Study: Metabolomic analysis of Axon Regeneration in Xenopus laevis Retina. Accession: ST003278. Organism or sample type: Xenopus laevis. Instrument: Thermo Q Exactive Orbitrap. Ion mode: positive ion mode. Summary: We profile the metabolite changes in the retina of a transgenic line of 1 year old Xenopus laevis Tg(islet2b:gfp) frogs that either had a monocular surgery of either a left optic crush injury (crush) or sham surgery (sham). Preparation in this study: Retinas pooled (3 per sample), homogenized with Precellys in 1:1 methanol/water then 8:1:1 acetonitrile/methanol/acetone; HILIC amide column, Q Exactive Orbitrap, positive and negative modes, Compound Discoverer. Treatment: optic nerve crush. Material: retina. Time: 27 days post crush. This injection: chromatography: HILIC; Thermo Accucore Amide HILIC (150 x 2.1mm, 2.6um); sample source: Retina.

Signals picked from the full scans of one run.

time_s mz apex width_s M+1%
886 202.179 3.1e5 4 -
886 108.081 3.1e5 4 -
886 349.182 3.1e5 5 20
886 389.176 3.1e5 4 30
886 193.133 3.1e5 4 -
886 581.364 3.0e5 5 32
886 254.283 3.0e5 4 16
886 226.951 3.0e5 4 -
886 228.268 2.9e5 4 -
886 71.073 2.9e5 9 -
886 387.086 2.9e5 4 14
886 664.461 2.9e5 4 26
886 280.299 2.7e5 4 18
886 365.156 2.7e5 4 -
886 302.283 2.7e5 4 22
886 729.416 2.6e5 6 24
886 240.180 2.6e5 4 -
886 393.208 2.5e5 6 -
886 326.377 2.4e5 4 -
886 255.156 2.4e5 4 -
886 301.074 2.4e5 5 -
886 391.192 2.4e5 4 18
886 625.390 2.4e5 4 35
886 409.182 2.3e5 6 -
886 116.143 2.3e5 6 -
886 158.153 2.2e5 5 -
886 233.200 2.2e5 5 -
886 405.052 2.2e5 4 28
886 488.356 2.1e5 4 33
886 106.086 2.1e5 7 -
886 495.089 2.1e5 4 22
886 773.442 2.1e5 4 44
886 150.127 2.0e5 4 -
886 509.286 2.0e5 4 32
886 669.416 2.0e5 6 -
893 105.042 1.7e6 4 4
893 102.092 1.4e6 4 6
893 88.112 9.4e5 4 7
893 83.061 5.3e5 3 -
893 79.990 5.0e5 3 -
893 102.128 3.3e5 5 -
894 74.097 1.7e6 5 9
900 87.092 1.6e6 3 -
900 325.153 8.4e5 3 -
900 95.061 7.9e5 4 -
900 342.335 7.0e5 3 -
900 115.123 6.9e5 3 -
900 597.338 6.9e5 3 -
900 371.091 6.8e5 3 -
900 641.364 6.8e5 3 44
900 255.156 4.9e5 3 -
900 301.328 4.7e5 3 -
900 361.364 4.5e5 3 -
900 104.109 4.3e5 5 -
900 409.182 4.2e5 3 -
900 302.283 4.0e5 3 -
900 321.130 3.7e5 3 -
900 268.211 3.6e5 3 -
900 509.286 3.6e5 3 -
900 581.364 3.5e5 3 -
900 405.052 3.3e5 3 -
900 233.200 3.1e5 3 -
900 488.356 2.9e5 3 -
900 274.170 2.9e5 3 -
900 297.297 2.7e5 3 -
900 449.285 2.7e5 3 -
900 432.279 2.7e5 3 -
900 669.416 2.6e5 3 -
900 106.065 2.5e5 3 -
900 272.294 2.4e5 3 -
900 621.438 2.4e5 3 -
900 403.192 2.2e5 3 -
900 222.169 2.1e5 3 -
900 174.148 2.1e5 3 -
900 425.286 2.0e5 3 -
900 144.138 2.0e5 3 -
